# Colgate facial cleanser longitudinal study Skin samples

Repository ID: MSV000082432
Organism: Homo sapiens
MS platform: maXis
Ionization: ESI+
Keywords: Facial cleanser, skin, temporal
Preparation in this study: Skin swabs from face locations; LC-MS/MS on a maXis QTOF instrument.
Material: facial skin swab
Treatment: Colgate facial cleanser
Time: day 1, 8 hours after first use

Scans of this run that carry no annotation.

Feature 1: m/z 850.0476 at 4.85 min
# m/e,Abundance
185.0897,0.13
191.1422,0.10
227.9219,0.12
240.2270,0.10
249.1919,0.12
335.2248,0.12
431.2388,0.11
521.3173,0.17
563.9902,0.19
675.9678,0.16
696.0089,0.13
808.0061,1.00
808.9927,0.22
850.0564,0.35

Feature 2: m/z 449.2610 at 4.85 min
# m/e,Abundance
163.1102,0.48
174.1355,0.50
177.1253,0.36
203.1101,0.48
259.1109,0.52
259.1465,0.44
265.1175,0.39
319.0338,0.37
329.0925,0.44
429.2353,0.49
431.2470,0.91
447.1998,0.46
447.2367,1.00
447.2869,0.70

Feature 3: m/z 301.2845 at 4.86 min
# m/e,Abundance
240.2267,1.00
241.2299,0.13

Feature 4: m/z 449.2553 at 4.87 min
# m/e,Abundance
105.0728,0.37
193.1541,0.38
201.1445,0.42
211.1325,0.53
215.1392,0.37
231.0990,0.32
245.1340,0.41
263.1898,0.30
291.1561,0.33
316.1943,0.37
389.1735,0.31
431.2405,0.63
447.2298,1.00
447.2776,0.73

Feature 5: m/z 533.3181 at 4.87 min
# m/e,Abundance
123.0415,0.20
165.0560,0.17
173.1129,0.17
177.0867,0.21
184.0807,0.41
201.0927,0.19
279.1585,0.18
310.2222,0.19
333.1618,0.19
379.0471,0.22
516.3208,0.17
531.2784,0.38
531.3603,0.17
533.3124,1.00

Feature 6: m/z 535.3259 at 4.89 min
# m/e,Abundance
125.0942,0.15
153.0458,0.12
184.0737,0.13
211.0971,0.12
213.1241,0.11
223.1182,0.16
246.1436,0.12
393.2322,0.14
447.1412,0.12
533.2047,0.11
533.2843,0.32
533.3269,0.36
533.3735,0.24
535.3326,1.00

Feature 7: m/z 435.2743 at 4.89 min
# m/e,Abundance
147.1080,0.17
149.0992,0.18
161.1217,0.21
185.1235,0.20
191.1304,0.17
205.1263,0.22
276.1439,0.19
403.1061,0.71
403.1451,0.18
404.1193,0.28
417.2953,0.19
433.1589,1.00
433.2240,0.34
433.2701,0.52

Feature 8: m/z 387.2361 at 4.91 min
# m/e,Abundance
95.0861,0.05
111.1190,0.05
113.9692,0.05
127.0649,0.05
155.0813,0.05
191.1051,0.07
281.1859,0.07
286.1326,0.06
286.2735,0.07
293.2041,0.07
310.2051,0.05
353.2430,0.05
385.2329,0.06
387.2308,1.00

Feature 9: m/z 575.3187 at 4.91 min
# m/e,Abundance
97.0628,0.64
99.0898,0.60
227.1317,0.65
229.1533,0.63
235.1352,0.64
270.1613,0.62
351.1866,0.59
375.1969,0.67
415.1964,0.66
559.3654,0.70
572.3105,0.76
573.2902,0.88
573.3712,0.61
575.3206,1.00

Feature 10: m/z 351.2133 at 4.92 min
# m/e,Abundance
81.0760,0.27
133.0994,0.29
171.1374,1.00
191.1591,0.28
193.0785,0.30
201.1658,0.24
209.1129,0.27
223.1435,0.34
241.1849,0.30
274.9754,0.24
315.1871,0.26
321.2437,0.32
333.2587,0.29
351.2119,0.90

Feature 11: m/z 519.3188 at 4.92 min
# m/e,Abundance
118.0906,0.15
125.0969,0.13
141.0972,0.17
176.0733,0.13
177.0522,0.17
235.1340,0.18
291.1921,0.14
301.1904,0.13
308.1529,0.13
459.2906,0.13
501.3172,0.16
503.3360,0.19
517.3224,0.33
519.3243,1.00

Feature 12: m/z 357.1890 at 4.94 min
# m/e,Abundance
107.0519,0.03
127.1112,0.03
153.0909,0.04
157.0885,0.05
177.1339,0.04
197.1238,0.03
226.2134,0.03
254.2487,1.00
255.2531,0.17
279.1936,0.04
280.2015,0.06
319.2273,0.04
320.2293,0.05

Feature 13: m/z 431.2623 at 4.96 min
# m/e,Abundance
109.0993,0.11
133.0697,0.10
139.1119,0.08
169.1176,0.10
218.1173,0.08
229.9490,0.09
244.2269,0.08
254.1831,0.08
263.1240,0.08
267.1758,0.09
319.2316,0.18
413.1335,0.10
429.2433,0.11
431.2565,1.00

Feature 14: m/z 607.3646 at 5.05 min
# m/e,Abundance
95.0476,0.07
213.1120,0.07
227.1303,0.18
366.2136,0.08
401.2103,0.09
417.2192,0.08
423.2157,0.07
529.3144,0.06
553.3168,0.07
561.3317,0.08
571.3093,0.12
605.2985,0.08
605.3696,0.14
607.3577,1.00

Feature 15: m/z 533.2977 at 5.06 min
# m/e,Abundance
99.0429,0.95
132.1044,0.72
161.0551,0.86
169.1097,0.57
217.1094,1.00
277.1786,0.61
301.1736,0.61
345.1974,0.61
513.3196,0.61
517.3001,0.58
531.2731,0.99
531.3091,0.82
531.3451,0.78
531.4026,0.69

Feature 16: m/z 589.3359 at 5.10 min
# m/e,Abundance
159.1173,0.33
189.0969,0.41
203.1031,0.40
227.1262,0.92
301.1438,0.34
333.2011,0.47
334.2068,0.32
367.1490,0.34
387.2281,0.44
553.3119,0.50
573.3427,0.42
587.3342,0.40
587.3917,0.41
589.3391,1.00

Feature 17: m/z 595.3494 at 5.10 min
# m/e,Abundance
125.0948,0.19
159.0804,0.20
165.0514,0.24
175.1463,0.20
265.1417,0.31
267.1582,0.19
303.0880,0.36
327.2365,0.19
377.1920,0.21
521.2815,0.30
577.3790,0.27
592.3620,0.19
593.3380,0.60
595.3480,1.00

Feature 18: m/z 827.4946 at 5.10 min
# m/e,Abundance
121.1013,0.09
125.0199,0.09
169.1028,0.09
179.1221,0.08
184.0721,0.14
227.1248,0.09
268.1799,0.09
317.2177,0.12
393.2496,0.09
404.2249,0.09
415.2467,0.10
421.2044,0.10
634.3508,0.09
827.4882,1.00

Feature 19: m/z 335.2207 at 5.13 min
# m/e,Abundance
97.1049,0.77
141.0967,0.85
149.0960,0.93
155.1117,0.78
183.1320,0.58
193.0964,0.82
197.0811,0.51
215.1691,1.00
229.1551,0.50
245.0647,0.62
261.1990,0.86
271.1931,0.72
300.1868,0.55
316.2852,0.55

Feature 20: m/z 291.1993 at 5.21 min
# m/e,Abundance
97.1034,0.04
105.0714,0.04
121.1105,0.05
137.1485,0.04
183.1109,0.04
187.1170,0.05
197.1228,0.04
217.1553,0.07
217.1986,0.05
245.1522,1.00
246.1566,0.19
246.1835,0.07
247.1668,0.04
267.1898,0.05

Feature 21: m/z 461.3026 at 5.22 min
# m/e,Abundance
175.1308,0.62
203.1110,0.59
231.1365,0.76
234.0783,0.56
251.1662,0.62
255.2088,0.71
320.1851,0.62
327.2004,0.78
347.2372,0.90
399.2375,0.66
401.2332,0.60
434.3364,0.59
443.3249,0.80
459.2978,1.00

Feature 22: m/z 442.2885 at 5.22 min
# m/e,Abundance
121.1039,0.36
127.1097,0.44
149.0926,0.28
159.0744,0.34
179.1083,0.32
184.0713,0.28
237.0931,0.32
267.1971,0.30
317.1946,0.31
320.2990,0.34
338.3141,1.00
344.3219,0.43
374.1144,0.27
426.3049,0.28

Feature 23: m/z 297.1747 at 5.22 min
# m/e,Abundance
107.0838,0.89
111.1118,0.44
113.0928,0.49
143.0823,0.62
187.1317,0.44
189.1082,0.47
233.2220,0.92
241.1825,0.48
277.2220,0.48
278.2232,0.48
279.1891,1.00
279.2386,0.88
280.2311,0.76
295.2150,0.67

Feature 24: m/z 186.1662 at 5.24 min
# m/e,Abundance
114.0914,0.83
126.0900,0.20
128.1061,1.00
129.1135,0.20
140.1026,0.11
142.1220,0.72
156.1353,0.21
167.1046,0.25
168.1389,0.21
182.1468,0.15

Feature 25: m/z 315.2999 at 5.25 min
# m/e,Abundance
105.0340,0.17
149.0586,0.54
153.1258,0.16
173.1137,0.25
187.1465,0.15
218.1628,0.17
221.1026,0.12
236.1628,0.15
240.2331,0.13
254.2429,0.81
255.2433,0.20
261.2060,0.14
279.2283,0.15
315.2956,1.00

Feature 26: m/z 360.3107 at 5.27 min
# m/e,Abundance
95.0832,0.18
104.0693,0.39
107.0417,0.20
116.0657,0.15
133.0973,0.14
197.1401,0.15
286.1902,0.14
289.1727,0.13
312.2954,0.12
321.1479,0.21
342.2964,0.26
344.2057,0.15
358.3082,0.31
360.3143,1.00

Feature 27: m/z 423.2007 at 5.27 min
# m/e,Abundance
89.0630,0.11
111.0794,0.11
127.0768,0.11
128.0754,0.11
163.1083,0.10
167.1080,0.10
179.1090,0.14
193.1134,0.10
201.1073,0.10
207.1325,0.11
238.1455,0.12
291.1982,0.12
421.2896,0.17
423.2054,1.00

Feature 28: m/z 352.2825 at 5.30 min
# m/e,Abundance
81.0714,0.12
104.0717,1.00
122.0764,0.13
122.1012,0.13
137.1269,0.11
160.1000,0.14
161.1070,0.13
179.1062,0.13
183.0946,0.16
222.0619,0.11
270.1483,0.14
290.1772,0.12
294.2028,0.11
333.1581,0.12

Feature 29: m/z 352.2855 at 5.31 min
# m/e,Abundance
104.0670,1.00
121.1029,0.53
122.1088,0.53
125.0600,0.43
176.1315,0.81
184.0686,0.49
195.1713,0.61
199.1107,0.48
227.1318,0.53
239.1586,0.53
259.2025,0.57
276.1916,0.48
281.1618,0.47
350.2272,0.73

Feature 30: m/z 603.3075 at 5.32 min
# m/e,Abundance
152.0878,0.34
177.1177,0.71
183.0953,0.43
206.9864,0.53
219.1373,0.47
227.1340,0.40
229.2203,0.53
345.1718,0.39
357.0811,0.69
379.2974,0.45
423.3301,0.37
463.1468,0.42
525.3067,0.41
601.3751,1.00

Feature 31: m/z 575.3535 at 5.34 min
# m/e,Abundance
97.1031,0.35
187.1048,0.38
211.1376,0.35
227.1132,0.36
245.1289,0.34
265.1775,0.35
297.1073,0.38
299.1454,1.00
299.1667,0.79
300.1637,0.71
305.1792,0.40
442.2931,0.32
573.3643,0.48
575.3456,0.37

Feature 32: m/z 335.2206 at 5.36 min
# m/e,Abundance
119.0855,0.75
167.1390,0.76
173.1305,0.86
204.1808,0.72
208.1451,0.86
221.1210,1.00
234.1848,0.75
241.1524,0.69
274.2332,0.74
291.1938,0.90
316.2106,0.78
317.1829,0.74
319.2078,0.96
333.2042,0.89

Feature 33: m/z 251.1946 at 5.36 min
# m/e,Abundance
107.0966,0.59
125.0953,0.79
135.0941,0.62
140.1237,0.99
149.0929,0.81
150.1362,1.00
165.1217,0.84
168.0972,0.54
169.1077,0.57
181.1165,0.72
195.1531,0.78
205.1625,0.84
215.1469,0.49
235.1434,0.63

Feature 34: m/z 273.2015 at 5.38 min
# m/e,Abundance
91.0509,0.24
93.0676,0.30
121.0995,0.36
143.0829,0.34
163.1486,0.81
169.0793,0.24
181.1552,0.98
182.1705,0.21
183.1165,0.29
195.1384,0.26
199.1616,0.25
245.1920,0.28
255.1978,1.00
271.2642,0.38

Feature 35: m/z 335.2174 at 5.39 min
# m/e,Abundance
95.0478,0.07
119.0843,0.06
135.0827,0.07
141.0907,0.04
165.1306,0.04
179.1022,0.07
193.1237,0.05
201.1250,0.07
207.1397,0.05
261.0870,0.05
300.2425,0.04
333.1372,0.04
333.1985,0.06
335.2144,1.00

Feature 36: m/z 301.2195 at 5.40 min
# m/e,Abundance
95.0872,0.83
97.0976,1.00
117.0581,0.74
119.0835,0.67
145.0594,0.61
159.1176,0.78
170.0969,0.63
179.1423,0.74
188.0886,0.82
243.1727,0.74
265.2004,0.67
265.2244,0.59
268.2547,0.78
299.3069,0.66

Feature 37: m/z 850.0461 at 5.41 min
# m/e,Abundance
184.0679,0.06
248.9042,0.07
319.9253,0.08
452.0107,0.09
563.9746,0.08
675.9594,0.20
676.0535,0.10
807.9924,1.00
808.0654,0.33
808.1089,0.29
808.1871,0.06
808.9697,0.15
809.0520,0.21
809.1045,0.07

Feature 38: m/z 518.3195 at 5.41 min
# m/e,Abundance
139.1106,0.41
155.0069,0.54
165.1180,0.41
166.0511,0.40
184.0785,1.00
228.1018,0.38
241.1391,0.42
294.2392,0.37
309.1298,0.44
345.2404,0.47
360.8617,0.38
481.3094,0.37
483.3143,0.39
518.3158,0.58

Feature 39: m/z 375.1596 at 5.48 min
# m/e,Abundance
105.0263,0.15
105.0432,0.06
105.0682,0.05
124.0885,0.05
149.0603,1.00
150.0651,0.21
154.1336,0.05
231.1163,0.07
254.2559,0.09
267.1508,0.08
269.2541,0.05
315.1402,0.05
351.1349,0.08
357.2284,0.05

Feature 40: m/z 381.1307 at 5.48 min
# m/e,Abundance
95.0830,0.58
106.0378,0.53
121.0971,0.61
159.1187,0.53
163.1525,0.53
170.1390,0.76
192.0748,0.56
203.1875,0.81
207.1346,0.77
279.1867,0.70
291.1769,0.53
345.2070,0.53
361.2899,1.00
362.2763,0.76

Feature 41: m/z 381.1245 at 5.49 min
# m/e,Abundance
85.0676,0.03
126.0989,0.05
169.1202,0.08
177.1596,0.04
194.7929,0.03
201.1640,0.04
361.2713,0.08
362.2787,0.05
363.2601,0.03
365.2595,0.04
379.2311,0.04
379.2626,0.04
379.2912,0.03
381.1292,1.00

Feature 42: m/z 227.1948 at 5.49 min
# m/e,Abundance
97.0661,0.30
109.0959,0.19
114.9681,0.26
115.0792,0.26
121.1047,0.23
125.0941,0.52
134.1047,0.24
151.1180,0.32
153.1290,0.35
171.0996,0.26
171.1360,0.29
191.1778,0.82
209.1580,0.37
209.1910,1.00

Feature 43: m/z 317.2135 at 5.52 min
# m/e,Abundance
107.0847,0.04
121.0980,0.05
133.1013,0.04
149.0572,0.09
150.0602,0.05
189.1616,0.12
253.1601,0.03
271.1679,1.00
272.1719,0.17

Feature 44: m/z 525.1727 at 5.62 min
# m/e,Abundance
93.0715,0.27
183.1031,0.26
193.1568,0.25
200.1740,0.34
236.1731,0.31
241.1572,0.27
337.2738,0.26
387.2573,0.26
453.3549,0.34
507.3192,0.28
509.3508,0.40
523.3409,0.33
523.4124,0.29
525.1786,1.00

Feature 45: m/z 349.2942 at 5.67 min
# m/e,Abundance
119.0896,0.16
133.0850,0.33
161.1012,0.13
177.1170,0.25
187.1440,0.20
195.1201,0.69
199.1676,0.18
201.1212,0.17
261.1819,0.17
271.1248,0.14
287.1880,0.17
291.2448,0.14
331.2501,0.20
349.2893,1.00

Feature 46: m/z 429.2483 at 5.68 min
# m/e,Abundance
89.0588,0.04
97.0638,0.06
97.1015,0.04
133.0873,0.06
177.1112,0.05
195.1245,0.26
196.1305,0.05
199.1735,0.06
243.2272,0.04
275.1111,0.09
349.2925,1.00
350.2972,0.32
367.1573,0.09
429.2423,0.74

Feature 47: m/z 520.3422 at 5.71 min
# m/e,Abundance
104.1053,0.29
117.0885,0.16
135.1171,0.19
151.1129,0.15
184.0743,0.49
283.1880,0.15
363.1692,0.20
487.3654,0.16
517.2335,0.82
517.2643,0.80
518.2552,1.00
518.3334,0.34
518.4006,0.33
520.3469,0.79

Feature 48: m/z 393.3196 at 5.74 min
# m/e,Abundance
85.1038,0.23
93.0720,0.26
111.0809,0.22
125.0945,0.23
133.0907,0.68
159.1226,0.21
177.1124,0.30
178.1168,0.25
221.1413,0.23
239.1516,0.42
356.2639,0.25
358.2892,0.26
391.2489,0.30
393.3141,1.00

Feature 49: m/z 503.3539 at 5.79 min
# m/e,Abundance
95.0886,0.03
149.1302,0.02
151.1138,0.02
175.1549,0.03
191.1087,0.02
199.1508,0.03
223.1332,0.02
233.1462,0.04
277.1960,0.03
303.1986,0.02
328.2348,0.03
485.3265,0.02
501.3171,0.03
503.3508,1.00

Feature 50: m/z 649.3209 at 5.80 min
# m/e,Abundance
133.0858,0.05
177.1134,0.07
221.1391,0.06
243.2315,0.05
287.2571,0.05
297.2371,0.31
377.1952,0.11
378.1936,0.04
415.2535,0.05
529.3568,0.10
569.4221,0.48
570.4222,0.17
571.4077,0.04
649.3189,1.00

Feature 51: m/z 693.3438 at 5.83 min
# m/e,Abundance
133.0854,0.02
239.0844,0.02
287.2549,0.02
296.2942,0.03
399.3678,0.03
459.2854,0.03
573.4114,0.09
574.4120,0.04
592.4097,0.02
593.4325,0.03
613.4623,0.17
614.4655,0.05
615.4775,0.02
693.3542,1.00

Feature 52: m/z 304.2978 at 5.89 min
# m/e,Abundance
91.0521,0.19
92.0549,0.02
102.0510,0.02
203.1749,0.03
212.2321,0.17
213.2305,0.02
221.1751,0.02
239.1959,0.01
240.2066,0.02
243.1897,0.02
247.2160,0.01
302.2504,0.01
302.2783,0.01
304.2938,1.00

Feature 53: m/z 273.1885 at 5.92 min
# m/e,Abundance
91.0599,0.45
95.0832,0.65
117.0938,0.50
121.1002,0.50
137.1249,0.48
147.0839,0.58
214.1747,0.51
217.2090,0.68
231.1391,0.48
232.1214,0.47
236.1984,0.55
245.1976,0.64
253.2215,0.77
254.2388,1.00

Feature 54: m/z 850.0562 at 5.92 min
# m/e,Abundance
245.9365,0.04
299.9169,0.04
319.9360,0.05
385.2815,0.05
386.3008,0.04
543.9771,0.05
563.9640,0.07
655.9637,0.04
675.9921,0.13
676.9866,0.03
808.0020,1.00
809.0114,0.15
810.0158,0.06
850.0471,0.52

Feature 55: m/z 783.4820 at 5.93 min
# m/e,Abundance
385.2899,1.00
386.2919,0.34
387.3090,0.05
465.2448,0.45
466.2573,0.06
467.2423,0.03
487.2243,0.06
488.2327,0.03
781.4874,0.06

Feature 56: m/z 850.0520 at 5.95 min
# m/e,Abundance
129.0890,0.05
225.9236,0.06
227.1287,0.06
245.9331,0.06
319.9315,0.07
339.9550,0.05
452.9368,0.05
534.3290,0.05
543.9600,0.07
675.9897,0.16
808.0030,1.00
809.0145,0.22
848.5184,0.05
850.0552,0.43

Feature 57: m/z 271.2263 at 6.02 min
# m/e,Abundance
97.1032,0.10
99.1241,0.11
129.0561,0.12
151.1045,0.11
168.1456,0.12
179.1834,0.12
206.1983,0.14
207.2116,0.18
216.1955,0.13
217.2003,0.15
234.1923,0.12
252.2259,0.10
252.2455,0.11
271.2295,1.00

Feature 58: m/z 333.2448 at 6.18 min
# m/e,Abundance
99.0830,0.06
109.0993,0.08
111.1194,0.05
125.1027,0.08
149.0552,0.07
161.1236,0.07
163.0956,0.07
223.2070,0.07
259.2181,0.05
287.1981,1.00
288.2046,0.19
289.2063,0.07
331.2184,0.07
333.2411,0.65

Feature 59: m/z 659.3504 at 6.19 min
# m/e,Abundance
139.0742,0.11
233.0754,0.11
317.1827,0.11
365.1317,0.91
366.1448,0.32
367.1434,0.19
451.3073,0.11
543.3868,0.14
561.3951,1.00
562.3416,0.13
562.4039,0.26
577.3055,0.18
577.3381,0.12
657.3333,0.29

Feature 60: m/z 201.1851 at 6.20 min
# m/e,Abundance
83.0470,0.11
89.0624,0.05
97.0628,0.08
101.0610,0.11
117.0976,0.12
125.1256,0.05
128.1037,0.06
141.1210,0.06
163.1501,0.08
165.1671,0.05
181.1593,0.12
183.1703,0.05
199.1850,0.09
201.1815,1.00

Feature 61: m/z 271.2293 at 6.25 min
# m/e,Abundance
93.0687,0.22
95.0832,0.21
97.1031,0.25
123.1207,0.20
125.1370,0.23
129.0831,0.21
207.2018,0.27
217.1826,0.30
217.2124,0.35
225.1211,0.20
230.1615,0.23
235.2112,0.52
236.2106,0.23
255.1750,1.00

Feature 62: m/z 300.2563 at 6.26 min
# m/e,Abundance
90.0562,0.10
93.0779,0.14
97.0651,0.10
97.1052,0.12
119.0956,0.16
165.1684,0.12
197.1364,0.10
240.2424,0.79
241.2230,0.20
253.1940,0.11
258.2605,0.22
281.2072,0.11
282.1629,0.12
298.3507,1.00

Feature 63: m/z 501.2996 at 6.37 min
# m/e,Abundance
95.0837,0.29
171.1070,0.28
173.1293,0.24
193.1221,0.24
223.1382,0.21
270.2433,0.58
271.2397,0.22
275.1917,0.25
319.1377,1.00
423.3350,0.22
443.2948,0.23
444.3036,0.20
481.3423,0.21
499.3482,0.40

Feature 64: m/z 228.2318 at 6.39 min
# m/e,Abundance
96.0806,0.66
111.1034,0.89
145.1257,0.72
151.1396,1.00
167.1319,0.53
169.1217,0.70
175.1811,0.84
187.1536,0.69
187.1961,0.95
209.1430,0.49
209.1626,0.69
209.2273,0.87

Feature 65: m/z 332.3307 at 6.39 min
# m/e,Abundance
95.0887,0.36
97.1026,0.36
105.0353,0.31
119.0858,1.00
123.0766,0.33
169.1554,0.34
187.0761,0.34
189.1609,0.29
248.1342,0.29
255.2340,0.31
271.2274,0.34
299.2795,0.31
315.2248,0.46
330.3269,0.43

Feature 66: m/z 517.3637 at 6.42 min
# m/e,Abundance
132.0959,0.30
171.0985,0.32
181.0846,0.38
190.1108,0.30
223.2082,0.32
245.1308,0.52
245.1481,0.54
249.1874,0.30
333.1805,0.42
337.2596,0.34
369.2226,0.33
514.3425,0.31
515.2633,0.50
515.3509,1.00

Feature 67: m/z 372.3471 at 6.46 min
# m/e,Abundance
269.2626,0.03
283.2707,1.00
284.2802,0.19

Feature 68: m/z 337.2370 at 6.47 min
# m/e,Abundance
135.1150,0.10
137.1318,0.10
169.0896,0.09
181.0891,0.12
183.0975,0.11
183.1532,0.10
197.2081,0.09
229.1247,0.08
294.2307,0.12
299.1241,0.14
313.1525,0.09
321.2462,0.11
335.2814,0.10
337.2380,1.00

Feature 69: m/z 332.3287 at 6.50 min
# m/e,Abundance
91.0558,0.39
92.0706,0.14
93.0823,0.15
95.0778,0.17
105.0401,0.10
145.0947,0.12
165.0800,0.15
177.1069,0.16
217.1961,0.13
225.1598,0.12
240.2658,1.00
241.2797,0.33
315.2731,0.17
316.2567,0.13

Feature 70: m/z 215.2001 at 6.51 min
# m/e,Abundance
97.1027,0.13
103.0763,0.09
123.1167,0.16
125.0951,0.13
133.1003,0.18
135.0861,0.21
159.1427,0.15
174.9955,0.20
181.1557,0.11
197.1243,0.11
215.1981,1.00

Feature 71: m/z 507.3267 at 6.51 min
# m/e,Abundance
95.0806,0.57
113.1232,0.64
133.0807,1.00
149.1341,0.61
177.0965,0.51
177.1111,0.76
221.1263,0.45
269.1691,0.53
275.2076,0.56
286.2598,0.47
310.1822,0.45
325.2367,0.43
505.3072,0.54
505.3457,0.82

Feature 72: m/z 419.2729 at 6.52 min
# m/e,Abundance
89.0625,0.51
99.0739,0.50
99.1239,0.73
106.0773,0.63
133.0842,0.82
155.0655,0.63
163.0723,1.00
163.0969,0.58
163.1247,0.51
199.0791,0.52
211.1169,0.74
237.1886,0.52
265.1521,0.57
293.1434,0.60

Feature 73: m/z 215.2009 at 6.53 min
# m/e,Abundance
97.1040,0.44
103.0729,0.46
109.1048,1.00
117.0885,0.44
122.1097,0.34
125.0901,0.33
151.0630,0.31
151.1533,0.32
153.1217,0.38
153.9964,0.29
173.1653,0.30
177.1496,0.32
179.1624,0.33
195.1622,0.30

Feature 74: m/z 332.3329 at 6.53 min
# m/e,Abundance
91.0503,0.33
107.0637,0.07
127.1411,0.08
151.0849,0.11
176.9725,0.07
185.1255,0.17
239.0157,0.08
240.1524,0.10
240.2632,1.00
241.2656,0.10
242.2645,0.07
283.2438,0.09
293.1917,0.08
330.6879,0.10

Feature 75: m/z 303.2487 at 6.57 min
# m/e,Abundance
85.0994,0.14
109.1006,0.22
137.1292,0.10
151.1146,0.11
151.1566,0.21
211.2082,1.00
212.2049,0.24
229.1907,0.12
247.2347,0.11
261.1424,0.16
268.1905,0.11
285.1393,0.10
285.2426,0.54
286.2493,0.27

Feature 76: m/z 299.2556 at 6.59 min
# m/e,Abundance
92.0590,0.62
107.0869,0.52
121.0976,0.53
137.0946,0.65
149.1341,0.52
189.1619,0.70
225.2286,0.53
233.2233,0.87
234.2340,0.72
245.2243,0.73
263.2362,1.00
279.2384,0.79
280.2287,0.65
297.2581,0.54

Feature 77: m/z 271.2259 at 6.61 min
# m/e,Abundance
93.0733,0.13
95.0885,0.13
111.0809,0.10
125.0925,0.07
135.1169,0.10
149.1368,0.12
190.8867,0.07
191.1758,0.78
192.1757,0.12
209.1874,1.00
210.1975,0.17
211.1997,0.10
243.1987,0.14
253.2074,0.07

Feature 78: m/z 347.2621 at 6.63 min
# m/e,Abundance
89.0348,0.09
106.0860,0.11
152.0984,0.09
165.0725,0.09
193.1818,0.11
214.1171,0.09
273.2191,0.22
301.2143,1.00
301.2687,0.10
302.2106,0.17
303.2187,0.14
327.3069,0.12
345.2126,0.14
345.3050,0.23

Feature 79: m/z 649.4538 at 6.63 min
# m/e,Abundance
164.1156,0.01
183.1483,0.01
203.1800,0.01
266.1887,0.02
266.2966,0.01
280.1767,0.01
289.2091,0.02
321.2409,0.02
322.1957,0.01
337.2711,0.02
468.2871,0.01
603.3854,0.01
631.4233,0.02
649.4464,1.00

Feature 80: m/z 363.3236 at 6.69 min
# m/e,Abundance
85.1048,0.05
89.0617,0.41
90.0597,0.04
107.0690,0.13
111.1193,0.05
133.0890,0.51
151.0968,0.11
169.2009,0.05
177.1155,0.34
195.1252,1.00
196.1260,0.06
197.1308,0.06
257.2428,0.17
361.2224,0.06

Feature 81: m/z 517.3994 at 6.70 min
# m/e,Abundance
109.1077,0.21
171.1047,0.50
175.1526,0.21
177.1224,0.24
213.1173,0.23
241.1441,0.35
273.1032,0.21
289.1829,0.33
367.3142,0.27
417.2626,0.23
435.3831,0.21
471.3569,0.22
515.2941,0.30
515.3685,1.00

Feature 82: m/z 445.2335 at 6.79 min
# m/e,Abundance
179.0624,0.27
259.0294,0.35
287.1051,0.11
315.0925,0.65
333.0970,0.20
333.1309,0.14
343.1486,0.16
343.1860,0.14
347.3102,0.29
347.3422,0.20
371.1559,0.11
389.1638,0.64
390.1677,0.11
443.3318,1.00

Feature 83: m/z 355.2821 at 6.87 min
# m/e,Abundance
97.0440,0.76
101.0686,0.59
123.0720,0.76
123.1128,0.67
149.1220,0.50
165.1275,0.87
183.1334,0.69
208.9800,0.72
215.0202,1.00
245.1979,0.53
291.1881,0.87
291.2899,0.61
307.3035,0.54
337.2209,0.54

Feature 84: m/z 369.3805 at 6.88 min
# m/e,Abundance
95.0896,0.05
103.1204,0.04
113.0933,0.03
189.1158,0.04
293.2487,0.04
315.1023,0.04
317.2888,0.04
324.3217,0.85
325.3222,0.15
325.3615,0.05
351.2899,0.04
367.2461,0.04
367.3871,0.03
369.3778,1.00

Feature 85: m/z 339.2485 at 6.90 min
# m/e,Abundance
119.0829,0.23
149.0902,0.21
173.0879,0.20
212.1857,0.17
245.2430,0.20
254.1040,0.15
263.1167,0.22
263.2047,0.18
270.2491,0.21
293.1991,0.22
293.2359,0.29
321.2389,0.19
337.1004,1.00
337.2196,0.22

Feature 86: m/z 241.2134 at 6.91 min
# m/e,Abundance
109.0990,0.14
125.0957,0.16
143.1058,0.11
149.1309,0.14
153.1248,0.09
157.1213,0.11
167.1425,0.19
171.1327,0.13
185.1547,0.09
205.1913,0.82
206.1933,0.12
223.2010,1.00
224.2058,0.14
241.2149,0.46

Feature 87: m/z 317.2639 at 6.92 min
# m/e,Abundance
95.0810,0.69
124.1253,0.42
149.0472,1.00
150.0675,0.45
151.1490,0.58
225.2363,0.57
226.2056,0.49
243.2115,0.54
251.2199,0.43
273.2076,0.38
298.0171,0.41
299.2044,0.60
299.2484,0.60
299.2831,0.66

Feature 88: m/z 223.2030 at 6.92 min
# m/e,Abundance
81.0703,0.52
97.0741,0.52
121.0263,0.40
122.1019,0.54
125.0607,0.45
135.1047,0.67
162.0835,0.29
163.1342,0.47
165.1568,0.38
205.1793,0.67
205.2067,0.56
206.1917,1.00

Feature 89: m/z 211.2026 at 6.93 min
# m/e,Abundance
81.0805,0.19
83.0772,0.18
95.0778,0.49
96.0875,0.19
97.0772,0.21
97.1079,1.00
109.1055,0.90
113.1086,0.19
123.1070,0.69
123.1264,0.43
135.1297,0.16
137.1312,0.71
193.1663,0.38
193.2124,0.24

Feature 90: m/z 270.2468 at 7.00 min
# m/e,Abundance
95.0863,0.04
211.2093,0.49
212.2105,0.08
229.2194,1.00
230.2232,0.14
247.2317,0.23
270.2463,0.03

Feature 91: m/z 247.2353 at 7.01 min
# m/e,Abundance
89.0520,0.22
95.0986,0.27
124.0947,0.48
133.1214,0.09
161.0685,0.11
189.1189,0.12
191.1793,0.14
206.1173,0.11
206.1384,0.14
206.1635,0.14
229.2343,1.00
230.2121,0.07
247.2371,0.13
